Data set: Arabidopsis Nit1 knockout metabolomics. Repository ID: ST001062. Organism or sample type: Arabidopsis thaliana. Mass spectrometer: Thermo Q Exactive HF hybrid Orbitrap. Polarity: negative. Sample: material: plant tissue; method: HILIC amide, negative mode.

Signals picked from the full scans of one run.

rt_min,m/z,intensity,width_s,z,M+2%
8.13,275.065,4.9e5,3,1,-
8.13,189.004,4.4e5,3,-,-
8.13,325.057,4.2e5,3,-,-
8.13,258.979,3.6e5,3,-,-
8.13,207.014,2.6e5,3,-,-
8.13,219.002,2.6e5,4,-,-
8.13,75.007,2.4e5,4,-,-
8.13,131.160,2.3e5,5,-,-
8.14,208.061,2.5e6,3,-,-
8.14,230.043,3.3e5,3,-,-
8.15,250.039,4.2e5,5,-,-
8.15,332.084,3.6e5,3,-,-
8.15,568.084,3.5e5,3,-,-
8.15,304.034,3.4e5,2,-,-
8.15,116.034,3.4e5,3,-,-
8.15,203.103,2.8e5,3,-,-
8.15,419.047,2.2e5,5,-,-
8.15,101.023,9.9e5,14,-,-
8.16,161.045,2.6e6,3,1,-
8.16,119.034,2.1e6,3,-,-
8.16,274.055,2.4e5,4,-,-
8.17,182.056,2.6e5,3,-,-
8.17,138.970,2.4e5,2,-,-
8.18,217.992,2.2e6,9,1,-
8.18,227.937,4.6e5,12,-,-
8.18,310.057,2.3e5,3,-,-
8.19,116.034,1.3e6,2,1,-
8.21,116.034,1.0e6,2,1,-
8.21,289.018,5.5e5,7,-,-
8.21,132.066,3.0e5,3,-,-
8.21,250.018,2.5e5,10,-,-
8.21,331.948,2.3e5,10,1,-
8.22,231.099,8.8e5,3,1,-
8.24,300.073,1.4e6,2,1,-
8.24,256.083,1.1e6,3,1,-
8.24,122.024,5.0e5,3,-,-
8.24,271.069,4.8e5,3,1,-
8.24,335.026,4.2e5,6,1,-
8.24,317.063,3.8e5,3,1,-
8.24,273.073,2.5e5,3,-,-
8.24,388.089,2.1e5,2,-,-
8.25,91.002,2.0e6,8,-,-
8.25,213.078,3.4e5,4,-,-
8.25,88.039,2.8e5,14,-,-
8.26,101.024,4.2e5,3,-,-
8.27,146.965,1.7e6,7,-,-
8.27,255.055,6.8e5,6,1,-
8.27,112.984,6.3e5,10,-,-
8.27,74.023,3.9e5,3,-,-
8.27,248.922,3.0e5,12,-,-
8.27,173.092,2.5e5,2,-,-
8.27,131.034,2.4e5,5,-,-
8.28,243.062,4.0e5,5,1,-
8.28,147.029,2.7e6,17,-,-
8.28,160.061,1.3e6,3,1,-
8.28,245.114,3.0e5,2,-,-
8.28,133.024,2.3e5,2,-,-
8.28,129.975,2.3e5,3,-,-
8.29,453.102,4.2e5,6,-,-
8.29,607.174,3.4e5,2,-,-
8.29,546.169,2.5e5,2,-,-
8.30,311.045,2.2e6,4,1,6
8.30,533.137,1.8e6,7,-,-
8.30,207.051,1.3e6,6,1,-
8.30,133.041,1.3e6,6,-,-
8.30,549.168,1.1e6,4,1,-
8.30,455.102,1.0e6,5,1,-
8.30,281.088,9.3e5,3,-,-
8.30,353.036,8.7e5,9,-,-
8.30,521.173,8.1e5,3,-,-
8.30,508.160,7.0e5,4,-,-
8.30,623.205,5.2e5,3,-,-
8.30,515.162,4.8e5,2,-,-
8.30,513.147,3.5e5,2,-,-
8.30,471.077,3.0e5,4,-,-
8.30,497.113,2.7e5,4,-,-
8.31,91.002,2.0e6,5,-,-
8.31,477.147,1.4e6,3,1,-
8.31,101.026,8.1e5,3,-,-
8.31,491.162,7.0e5,3,-,-
8.31,460.168,6.1e5,3,-,-
8.31,232.931,4.9e5,7,1,-
8.31,101.028,4.2e5,3,-,-
8.31,229.937,3.0e5,5,-,-
8.31,505.178,2.9e5,3,-,-
8.31,118.783,2.2e5,3,-,-
8.32,96.778,1.8e6,3,-,-
8.32,132.984,1.1e6,5,-,-
8.32,96.780,9.3e5,3,-,-
8.32,133.008,7.1e5,11,-,-
8.32,85.277,6.3e5,3,-,-
8.32,729.232,5.6e5,3,-,-
8.32,75.914,3.7e5,3,-,-
8.32,85.279,3.3e5,3,-,-
8.32,97.029,2.6e5,3,-,-
8.32,187.941,1.5e6,7,-,-
8.32,305.045,1.4e6,7,1,3
8.32,583.129,1.3e6,3,1,-
8.32,241.012,8.8e5,3,-,-
8.32,61.986,7.5e5,3,-,-
8.32,663.200,3.8e5,4,-,-
8.32,431.104,3.8e5,4,-,-
8.32,534.140,3.7e5,7,-,-
8.32,321.083,2.7e5,8,-,-
8.33,502.178,4.8e5,2,-,-
8.33,131.034,3.1e5,4,-,-
8.33,133.022,2.8e5,4,-,-
8.33,133.002,2.1e5,3,-,-
8.35,588.156,7.8e5,4,1,-
8.35,192.069,4.5e5,3,-,-
8.35,439.086,2.9e5,7,-,-
8.36,352.065,5.8e5,2,-,-
8.37,335.026,2.3e5,4,-,-
8.38,118.050,5.3e5,6,-,-
8.39,447.136,1.1e6,3,1,-
8.39,538.179,8.4e5,2,1,-
8.39,349.091,6.9e5,3,1,38
8.39,523.189,5.4e5,3,1,-
8.39,479.162,5.0e5,3,1,-
8.39,427.107,2.9e5,3,-,-
8.39,129.975,2.2e5,5,-,-
8.39,101.023,5.7e5,2,-,-
8.39,505.142,5.3e5,3,1,-
8.40,189.088,1.5e6,3,1,-
8.42,146.965,1.5e6,4,-,-
8.42,227.937,3.7e5,7,-,-
8.42,289.018,2.3e5,3,-,-
8.42,250.018,2.1e5,3,-,-
8.42,217.992,1.2e6,3,1,-
8.42,164.038,5.4e5,2,-,-
8.42,335.062,2.2e5,5,-,-
8.43,203.103,6.1e5,3,1,-
8.44,587.161,1.2e6,2,1,-
8.44,237.062,5.4e5,3,-,-
8.44,230.039,5.1e5,2,-,-
8.44,330.021,4.6e5,1,-,-
8.44,559.165,3.2e5,2,-,-
8.45,413.095,3.8e5,4,-,-
8.46,459.184,2.5e5,4,-,-
8.46,84.044,2.4e5,3,-,-
8.46,403.011,2.1e5,3,-,-
8.46,229.083,2.1e5,2,-,-
8.47,61.260,2.7e6,3,-,-
8.47,61.261,1.4e6,3,-,-
8.47,101.071,9.0e5,3,-,-
8.47,72.992,7.9e5,2,-,-
8.47,78.958,7.8e5,3,-,-
8.47,152.995,6.6e5,3,-,-
8.47,147.218,5.3e5,3,-,-
8.47,142.950,5.1e5,3,-,-
8.47,175.060,4.7e5,15,-,-
8.47,63.991,2.6e5,2,-,-
8.47,78.956,2.5e5,3,-,-
8.48,242.080,1.6e6,3,-,-
8.48,109.040,1.3e6,3,-,-
8.48,502.147,1.1e6,3,-,-
8.48,210.070,8.8e5,4,1,-
8.48,208.057,8.5e5,3,-,-
8.48,125.035,8.2e5,3,-,-
8.48,149.086,7.9e5,3,-,-
8.48,213.049,6.3e5,5,-,-
8.48,329.087,4.8e5,3,-,-
8.48,171.006,4.2e5,3,-,-
8.48,187.072,3.9e5,4,-,-
8.48,145.542,3.8e5,3,-,-
8.48,144.582,3.8e5,3,-,-
8.48,173.009,3.8e5,3,-,-
8.48,313.113,2.4e6,4,-,-
8.48,319.091,7.6e5,3,-,-
8.48,487.178,7.2e5,2,-,-
8.48,513.146,3.8e5,2,-,-
8.48,515.139,3.4e5,3,-,-
8.49,91.002,2.2e6,4,-,-
8.50,84.269,1.0e6,2,-,-
8.50,84.271,5.5e5,2,-,-
8.50,583.129,5.1e5,2,-,-
8.50,473.074,5.0e5,1,-,-
8.50,230.039,4.5e5,2,-,-
8.50,404.105,4.3e5,3,-,-
8.50,335.062,2.1e5,1,-,-
8.51,241.012,5.3e5,3,-,-
8.51,432.150,3.5e5,4,-,-
8.52,105.037,7.3e5,2,-,-
8.53,421.098,3.1e6,3,1,-
8.53,74.023,2.1e6,1,-,-
8.53,72.008,1.9e6,4,-,-
8.53,403.078,1.7e6,3,1,-
8.53,417.067,5.9e5,2,-,-
8.53,343.995,3.6e5,4,-,-
8.53,389.058,3.5e5,4,-,-
8.53,273.025,2.6e5,3,-,-
8.54,238.043,2.1e6,3,-,-
8.54,91.002,2.0e6,3,-,-
8.54,373.084,1.5e6,3,-,-
8.54,385.122,6.4e5,3,-,-
8.54,367.075,5.7e5,3,-,-
8.54,176.044,5.7e5,2,-,-
8.54,254.991,4.7e5,3,-,-
8.54,158.020,4.7e5,3,-,-
8.54,376.110,4.0e5,3,-,-
8.54,343.099,3.8e5,4,-,-
8.54,275.041,3.5e5,5,-,-
8.54,180.059,3.1e5,5,-,-
8.54,103.003,2.9e5,3,-,-
8.54,341.095,2.6e5,3,-,-
8.54,131.045,2.5e5,2,-,-
8.54,132.592,2.4e5,2,-,-
8.54,133.436,2.3e5,2,-,-
8.54,361.139,2.2e5,3,-,-
8.54,302.072,4.7e5,3,-,-
8.54,400.111,3.0e5,3,-,-
8.54,419.048,2.9e5,3,-,-
8.54,218.067,2.9e5,5,-,-
8.55,305.045,2.9e6,4,1,5
8.55,135.029,2.6e6,12,-,-
8.55,149.045,2.5e6,3,1,-
8.55,225.004,2.1e6,5,1,-
8.55,89.023,1.9e6,5,-,-
8.55,71.013,1.8e6,7,-,-
8.55,129.018,1.8e6,7,-,-
8.55,174.040,1.8e6,2,-,-
8.55,235.046,1.0e6,3,-,-
8.55,163.024,6.4e5,7,-,-
8.55,325.057,5.4e5,3,-,-
8.55,111.008,4.8e5,6,-,-
8.55,131.034,4.2e5,3,-,-
8.55,295.067,4.1e5,3,-,-
8.55,234.025,4.1e5,3,-,-
8.55,173.008,3.9e5,3,-,-
8.55,197.990,3.6e5,2,-,-
8.55,105.031,3.4e5,3,-,-
8.55,367.034,2.8e5,5,-,-
8.55,280.013,2.7e5,3,-,-
8.55,290.982,2.7e5,3,-,-
8.55,517.164,2.6e5,4,-,-
8.55,188.056,2.5e5,4,-,-
8.55,255.055,2.4e5,3,-,-
8.55,218.030,2.4e5,2,-,-
8.55,390.098,2.1e5,3,-,-
8.55,223.024,2.1e5,4,-,-
8.56,260.025,1.1e6,3,-,-
8.56,231.060,9.6e5,3,-,-
8.56,101.023,8.5e5,12,-,-
8.56,254.015,6.0e5,4,-,-
8.56,272.087,5.3e5,3,-,-
8.56,172.022,4.6e5,3,-,-
8.56,246.042,4.4e5,2,-,-
8.56,244.963,4.2e5,3,-,-
8.56,230.039,3.7e5,3,-,-
8.56,189.012,2.8e5,2,-,-
8.56,434.079,2.8e5,3,-,-
8.56,248.922,2.6e5,3,-,-
8.56,344.110,2.4e5,2,-,-
8.56,275.999,2.3e5,3,-,-
8.56,118.997,2.2e5,3,-,-
8.57,217.992,5.3e5,2,-,-
8.57,227.937,2.3e5,3,-,-
8.58,146.965,2.2e6,3,-,-
8.59,332.084,2.7e6,3,1,-
8.59,190.035,1.0e6,3,-,-
8.59,254.982,8.9e5,2,-,-
8.59,271.975,4.0e5,4,-,-
8.59,269.088,3.9e5,3,-,-
8.59,329.083,3.7e5,3,-,-
8.59,299.098,2.3e5,2,-,-
8.59,381.079,2.2e5,2,-,-
8.60,95.024,1.9e6,2,1,-
8.60,216.023,1.8e6,4,-,-
8.60,116.034,1.2e6,2,-,-
8.60,401.142,8.4e5,2,1,-
8.60,96.968,7.8e5,5,-,-
8.60,194.041,6.3e5,3,-,-
8.60,199.033,4.2e5,4,-,-
8.60,98.024,3.8e5,3,-,-
8.60,189.004,2.4e5,2,-,-
8.60,344.071,2.4e5,2,-,-
8.60,532.152,2.2e5,2,-,-
8.60,285.082,3.3e6,3,1,-
8.60,89.023,1.5e6,10,-,-
8.60,301.056,6.9e5,3,-,-
8.60,70.029,3.7e5,3,-,-
8.60,206.049,3.0e5,4,-,-
8.60,439.117,2.8e5,2,-,-
8.60,303.095,2.3e5,3,-,-
8.60,148.061,2.2e5,3,-,-
8.61,187.072,2.2e6,4,1,-
8.61,263.100,1.4e6,2,1,-
8.61,473.163,1.3e6,3,-,-
8.61,111.019,4.2e5,4,-,-
8.61,130.633,2.6e5,2,-,-
8.61,131.458,2.6e5,2,-,-
8.61,231.998,2.6e5,3,-,-
8.61,370.060,2.1e5,2,-,-
8.62,404.105,1.4e6,3,1,-
8.62,100.932,5.1e5,13,-,-
8.62,186.051,3.7e5,3,-,-
8.63,231.023,1.5e6,2,-,-
8.63,300.082,1.3e6,2,-,-
8.63,132.984,1.1e6,5,-,-
8.63,308.992,6.0e5,2,-,-
8.63,320.093,4.8e5,2,-,-
8.63,367.034,2.6e5,2,-,-
8.63,323.008,2.3e5,3,-,-
8.64,416.142,4.1e5,2,-,-
8.64,232.932,3.2e5,8,-,-
8.64,261.073,3.0e5,3,-,-
8.64,250.075,2.7e5,2,-,-
8.65,91.002,1.9e6,9,-,-
8.65,488.163,1.7e6,7,1,-
8.65,331.055,1.5e6,4,-,-
8.65,337.063,1.3e6,4,-,-
8.65,383.115,1.3e6,2,-,-
8.65,325.057,1.3e6,7,-,-
8.65,96.968,1.0e6,7,-,-
8.65,598.095,8.8e5,2,-,-
8.65,151.076,8.1e5,3,-,-
8.65,353.037,7.7e5,4,-,-
8.65,143.912,7.5e5,2,-,-
8.65,148.224,7.5e5,4,-,-
8.65,148.057,7.4e5,4,-,-
8.65,168.990,7.4e5,6,-,-
8.65,304.013,6.4e5,2,-,-
8.65,183.970,5.0e5,4,-,-
8.65,313.116,5.0e5,2,-,-
8.65,131.034,4.6e5,4,-,-
8.65,286.974,4.4e5,2,-,-
8.65,367.052,3.9e5,3,-,-
8.65,234.025,3.8e5,3,-,-
8.65,514.168,3.5e5,2,-,-
8.65,419.047,3.3e5,3,-,-
8.65,318.100,3.3e5,2,-,-
8.65,244.023,3.2e5,3,-,-
8.65,306.049,3.0e5,3,-,-
8.65,359.045,2.7e5,3,-,-
8.65,103.003,2.6e5,3,-,-
8.65,339.072,2.4e5,3,-,-
8.65,147.042,2.5e6,4,1,-
8.65,105.074,6.7e5,3,-,-
8.65,245.971,4.3e5,4,-,-
8.65,130.047,3.3e5,3,-,-
8.66,214.033,3.4e5,3,-,-
8.66,347.019,3.1e5,3,-,-
8.68,143.914,5.0e5,2,-,-
8.68,148.226,4.8e5,3,-,-
8.68,105.018,4.2e5,7,-,-
8.68,421.066,3.1e5,4,-,-
8.68,182.976,2.9e5,2,-,-
8.68,287.035,2.7e5,3,-,-
8.68,142.014,2.5e5,6,-,-
8.71,321.142,1.4e6,3,-,-
8.71,343.124,1.2e6,3,-,-
8.71,96.044,1.0e6,4,-,-
8.71,101.023,8.3e5,9,-,-
8.71,133.018,6.4e5,6,-,-
8.71,99.008,5.2e5,4,-,-
8.71,196.054,5.0e5,4,-,-
8.71,278.052,4.5e5,3,-,-
8.71,219.098,4.5e5,3,-,-
8.71,272.066,4.2e5,2,-,-
8.71,283.050,4.2e5,7,-,-
8.71,145.013,3.5e5,4,-,-
8.71,85.028,3.3e5,3,-,-
8.71,117.018,3.2e5,8,-,-
8.71,295.067,3.1e5,3,-,-
8.71,365.106,2.8e5,2,-,-
8.71,158.045,1.6e6,5,-,-
8.71,202.035,1.2e6,3,-,-
8.71,242.052,1.0e6,4,-,-
8.71,516.205,9.0e5,3,1,-
8.71,371.166,6.8e5,2,-,-
8.71,215.032,6.4e5,3,-,-
8.71,218.067,5.8e5,3,-,-
8.71,209.045,5.4e5,4,-,-
8.71,514.168,4.6e5,2,-,-
8.71,275.041,4.5e5,4,-,-
8.71,286.105,4.4e5,2,-,-
8.71,75.007,3.3e5,3,-,-
8.71,278.982,2.7e5,3,-,-
8.71,173.008,2.6e5,6,-,-
8.71,326.060,2.2e5,2,-,-
8.72,133.021,2.8e5,7,-,-
8.73,182.996,1.3e6,5,-,-
8.73,221.030,1.1e6,5,-,-
8.73,221.066,1.1e6,4,-,-
8.73,87.007,1.1e6,5,-,-
8.73,111.008,7.8e5,6,-,-
8.73,150.022,7.2e5,3,-,-
8.73,248.078,6.9e5,3,-,-
8.73,210.070,6.8e5,4,-,-
8.73,193.035,6.3e5,5,-,-
8.73,108.011,5.3e5,3,-,-
8.73,237.084,5.2e5,3,-,-
8.73,88.987,4.9e5,4,-,-
8.73,132.029,4.7e5,4,-,-
8.73,161.045,3.9e5,7,-,-
8.73,265.057,3.8e5,4,-,-
8.73,192.023,3.6e5,5,-,-
8.73,219.051,3.3e5,4,-,-
8.73,306.049,2.3e5,4,-,-
8.73,321.064,2.3e5,3,-,-
